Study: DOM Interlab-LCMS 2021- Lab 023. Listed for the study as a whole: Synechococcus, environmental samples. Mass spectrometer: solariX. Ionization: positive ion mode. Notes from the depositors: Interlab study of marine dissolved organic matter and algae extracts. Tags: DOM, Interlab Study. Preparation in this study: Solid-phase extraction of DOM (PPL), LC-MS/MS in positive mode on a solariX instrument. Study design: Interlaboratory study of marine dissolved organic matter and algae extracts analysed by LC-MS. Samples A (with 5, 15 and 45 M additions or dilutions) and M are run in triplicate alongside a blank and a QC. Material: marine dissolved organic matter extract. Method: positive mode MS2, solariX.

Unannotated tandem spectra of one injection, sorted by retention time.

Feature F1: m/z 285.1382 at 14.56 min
149.1334 9
151.1127 10
151.1490 13
153.1283 13
155.1076 6
161.1335 37
165.1284 21
175.1492 20
179.1441 20
189.1650 9
193.1599 7
193.1962 11
207.2120 15
215.1807 6
217.1964 100
218.1998 18
219.2120 7
225.2227 9
235.2070 50
236.2104 9
251.2022 6
253.2177 29
269.2491 95
270.2525 7
271.2284 90
272.2318 17
277.2179 6
283.2649 6

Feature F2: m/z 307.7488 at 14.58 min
149.1334 7
151.1127 13
154.1150 3
157.1021 3
159.1178 6
161.1334 14
163.1127 6
163.1491 3
171.1179 5
173.1335 6
175.1128 3
175.1492 7
177.1284 4
179.1441 100
180.1475 9
181.1235 3
185.1336 8
189.1285 6
193.1599 4
199.1493 5
203.1442 2
207.1393 2
217.1964 5
221.1549 4
231.1756 3
231.2121 4
235.1706 3
235.2070 4
241.1965 14
259.2072 15
260.2105 3
271.2284 16
277.2179 48
278.2212 7
305.2606 3

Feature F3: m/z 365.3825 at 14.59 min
161.1334 15
176.9699 16
185.1336 18
189.1285 14
271.2283 31
277.2179 84
307.2261 100
308.2293 18
309.2333 15
309.2417 17
363.2524 14
363.2889 22

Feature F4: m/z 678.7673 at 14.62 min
245.1398 24
246.1431 3
311.2599 52
312.2633 10
481.3550 100
482.3584 29
483.3620 4
499.3657 51
500.3690 15
500.4700 5
501.3722 2

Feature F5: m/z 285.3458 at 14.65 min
149.1334 6
151.1127 8
151.1490 11
153.1283 7
161.1335 26
165.1284 14
175.1492 17
179.1441 14
189.1650 7
191.1806 4
193.1600 4
193.1963 8
207.2120 14
215.1807 4
217.1964 100
218.1998 16
225.2226 7
235.2071 42
236.2104 7
238.2180 16
251.2021 3
253.2178 23
254.2211 4
271.2284 48
272.2318 8
277.2180 5

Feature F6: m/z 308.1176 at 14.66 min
149.1334 8
151.1127 14
153.0919 8
157.1021 4
159.1178 5
161.1334 21
163.1127 4
163.1491 5
165.1284 10
171.1178 8
173.1335 7
175.1128 5
175.1492 9
177.1284 4
179.1441 19
181.1234 4
185.1336 6
189.1285 7
193.1235 5
199.1494 5
203.1290 10
207.1392 6
217.1964 8
218.1997 7
221.1548 3
231.1757 4
231.2121 12
241.1965 16
253.2178 8
259.2072 15
271.2284 18
277.2179 100
278.2213 18
286.2475 40
297.2442 21
306.2639 6

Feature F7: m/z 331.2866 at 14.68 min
173.1335 18
175.1492 22
176.9697 18
179.1441 32
217.1964 19
259.2072 25
271.2284 43
277.2179 46
286.2475 66
307.2263 100
308.2296 34

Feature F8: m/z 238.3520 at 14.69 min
176.9698 100

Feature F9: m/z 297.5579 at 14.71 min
149.0970 10
149.1334 11
149.1745 7
151.1127 5
153.0919 11
159.1178 12
163.1128 7
163.1490 7
165.1284 6
167.1077 9
167.1440 7
169.1232 5
173.1335 14
176.9698 6
181.1234 9
187.1492 6
195.1392 6
205.1963 24
209.1549 5
219.2120 22
229.1964 40
230.1998 6
237.2227 6
238.2180 15
247.2071 42
248.2103 8
265.2178 100
266.2211 24

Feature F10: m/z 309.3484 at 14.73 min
149.1334 6
151.1127 4
153.0919 6
159.1178 2
161.1335 7
163.1491 5
171.1179 6
173.1335 5
175.1128 2
175.1492 6
177.1285 3
185.1183 5
185.1336 8
189.1285 5
193.1235 2
199.1493 5
203.1290 17
203.1443 3
204.1324 2
207.1392 7
213.1651 2
217.1964 5
221.1549 6
231.1757 3
231.2121 5
235.1707 4
241.1965 17
242.1999 4
259.2072 11
260.2105 2
277.2179 100
278.2213 20
307.2262 16

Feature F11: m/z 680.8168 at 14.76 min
161.1245 10
245.1398 24
246.1432 4
313.2757 30
314.2790 6
483.3710 100
484.3739 29
485.3773 5
501.3818 15
502.3853 5

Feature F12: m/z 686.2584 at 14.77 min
167.1282 11
227.1292 9
228.8086 31
229.1431 5
246.1432 8
342.7098 38
343.2116 16
484.3744 5
501.3818 100
678.9605 14
679.9445 6
684.2067 4
684.5658 10

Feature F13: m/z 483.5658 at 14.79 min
161.1244 26
171.1026 40
176.9697 19
227.1292 100
246.1432 48
283.2283 25
465.3810 20
481.2277 35
481.3524 27

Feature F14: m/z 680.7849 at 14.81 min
161.1245 8
227.1292 3
245.1398 26
246.1432 4
283.2284 2
298.3486 5
305.2606 2
313.2756 25
314.2789 5
343.2264 3
351.2527 2
483.3707 100
484.3741 32
485.3772 5
501.3815 17
502.3848 6
610.1879 2

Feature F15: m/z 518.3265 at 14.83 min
161.1002 4
189.0953 2
191.0746 2
205.1267 5
233.1217 10
245.1399 5
263.1147 2
265.1121 14
266.1119 3
277.2178 3
283.2285 2
291.2337 3
295.2285 3
309.1387 9
309.2443 6
314.2791 3
321.1747 100
322.1779 14
323.1714 3
327.2550 4
331.2265 2
351.1673 2
353.1649 4
355.2864 6
356.2899 2
483.2651 10
484.2668 2

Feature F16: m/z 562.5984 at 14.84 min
161.1002 6
205.1266 5
235.1010 8
265.1122 9
291.2337 5
309.1385 10
353.1647 4
365.2011 100
366.1991 5
366.2048 15
525.3809 7
527.2916 15
528.2940 4

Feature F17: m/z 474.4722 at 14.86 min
161.1002 3
176.9697 3
189.0953 18
277.1482 100
278.1516 15
279.1451 5
283.2284 4
309.1385 8
365.2011 15
439.2384 3

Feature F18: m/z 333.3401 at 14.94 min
166.6211 36
176.9698 39
331.2262 100

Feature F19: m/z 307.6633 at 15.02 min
153.0920 14
155.1076 17
175.1492 12
203.1290 10
259.2072 22
263.2385 20
277.2178 100
278.2211 16
279.2336 13
305.2105 10

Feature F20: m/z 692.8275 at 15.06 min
165.1245 9
171.1282 5
259.1555 35
260.1589 4
309.2443 6
311.2599 41
312.2633 8
380.3394 3
495.3707 100
496.3742 33
497.3773 6
513.3817 49
514.3850 17
515.3878 3
652.4675 3

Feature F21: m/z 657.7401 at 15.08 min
176.9698 8
214.1346 9
219.1423 100
260.1589 23
309.2442 31
328.7122 49
329.2139 21
428.2669 25
497.3777 16
651.2927 11
655.4062 81
655.4273 9

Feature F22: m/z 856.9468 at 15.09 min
165.7963 2
171.8001 9
172.1345 3
259.1555 10
313.2756 9
497.3862 29
498.3895 9
515.3769 3
515.3971 100
515.4174 3
516.4006 34
517.4036 6
657.4219 10
677.4509 12
678.4542 5

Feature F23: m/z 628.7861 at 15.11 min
223.0650 29
224.0646 5
225.0619 3
241.0756 4
297.0841 4
355.0720 21
356.0712 4
357.0685 3
371.1034 100
372.1025 25
372.1086 8
373.1002 16
374.0992 3
429.0912 3
445.1226 19
446.1214 5
447.1195 4
497.3868 3

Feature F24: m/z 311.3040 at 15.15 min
149.1334 2
153.1283 3
159.1178 4
161.1334 4
163.1127 2
165.1284 3
169.1233 25
170.1267 2
173.1335 6
175.1492 2
177.1285 3
179.1441 4
181.1234 3
183.1391 2
187.1492 4
195.1391 4
195.1755 2
209.1549 4
219.2120 2
223.1706 3
231.2121 5
233.2278 4
243.2122 12
244.2156 2
251.2385 3
259.2072 5
261.2229 20
262.2262 3
277.2179 3
279.2336 100
280.2369 19
281.2403 2
295.2650 2

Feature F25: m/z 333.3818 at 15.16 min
167.1229 9
243.2122 6
259.2072 5
279.2336 100
280.2369 17
312.2633 13
331.2263 26

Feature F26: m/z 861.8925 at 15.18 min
243.2122 2
279.2336 2
287.1649 5
333.2420 100

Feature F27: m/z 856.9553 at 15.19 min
171.8000 5
259.1555 6
313.2755 4
333.2419 100
497.3864 22
498.3898 6
515.3970 54
516.4005 18
517.4033 3
677.4508 7
678.4535 2

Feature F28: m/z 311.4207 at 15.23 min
149.0970 2
159.1389 3
167.1227 3
169.1597 4
173.1335 3
181.1598 3
183.1391 94
184.1425 11
187.1493 3
195.1755 8
219.2121 5
233.2278 10
243.2122 17
244.2156 4
251.2385 15
252.2418 3
261.2229 35
262.2262 7
279.2336 100
280.2369 19

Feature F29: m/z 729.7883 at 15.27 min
176.9697 28
243.1498 100
331.2266 24
335.2487 95
364.7233 31
531.3477 33
727.4261 27

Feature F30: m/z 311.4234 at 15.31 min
153.1283 4
167.1077 3
173.1335 4
177.1285 3
181.1234 2
187.1493 3
219.2121 6
233.2278 9
243.2122 21
244.2156 4
251.2385 3
261.2229 32
262.2262 6
279.2336 100
280.2370 20

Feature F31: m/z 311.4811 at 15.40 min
149.0970 3
149.1334 12
151.1490 7
153.0919 2
159.1178 6
161.1335 6
163.1127 3
163.1491 7
165.1284 2
165.1648 3
167.1077 4
167.1441 8
173.1335 8
175.1492 6
177.1284 3
177.1648 7
179.1442 4
187.1492 7
189.1649 3
191.1442 2
201.1650 4
215.1807 3
233.2278 100
234.2312 18
243.2122 48
244.2156 10
251.0484 2
261.2229 42
262.2263 8
279.2336 29
280.2369 5

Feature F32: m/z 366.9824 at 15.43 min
167.1228 2
261.2229 4
333.2420 100
334.2454 17

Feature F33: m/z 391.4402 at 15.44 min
195.1238 4
251.0482 100
252.0516 14
261.2229 3
333.2421 19
357.2395 3
377.3281 3

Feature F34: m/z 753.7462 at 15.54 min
176.9698 14
251.1500 100
251.8192 12
357.0687 20
376.7233 35
377.2250 16
555.3919 13
745.9494 16

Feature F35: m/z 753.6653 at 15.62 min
251.8219 89
252.1563 43
298.3486 66
554.4161 100
589.4858 68
590.4883 38

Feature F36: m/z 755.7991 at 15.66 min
151.0934 11
176.9698 7
188.8665 12
189.1172 7
251.8219 100
252.1564 48
313.2754 7
355.0720 41
371.2345 8
377.7314 46
378.2332 22
378.7350 7
557.3641 6
611.1909 19
613.1845 12
747.9360 11
753.4435 7

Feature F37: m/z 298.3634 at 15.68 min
149.1745 100
176.9698 98

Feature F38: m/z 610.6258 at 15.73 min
176.9697 3
203.0928 3
204.0629 5
239.0964 5
297.2440 3
299.0635 5
305.0948 8
306.0932 3
311.2599 3
355.0720 100
355.2839 5
356.0713 23
356.0762 8
357.0687 15
371.1034 12
372.1028 3
373.0825 3
459.2906 2
460.2929 2
488.3971 2
608.2661 6

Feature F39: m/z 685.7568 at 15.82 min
228.8087 78
229.1432 13
313.2757 27
335.2577 12
342.7098 100
343.2116 43
678.9607 37
679.9442 13
684.2070 25

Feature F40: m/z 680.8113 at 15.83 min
161.1244 8
167.1281 7
245.1398 27
246.1432 4
313.2756 69
314.2790 13
483.3706 100
484.3741 32
485.3773 5
501.3816 67
502.3850 22
503.3881 3
663.4574 4
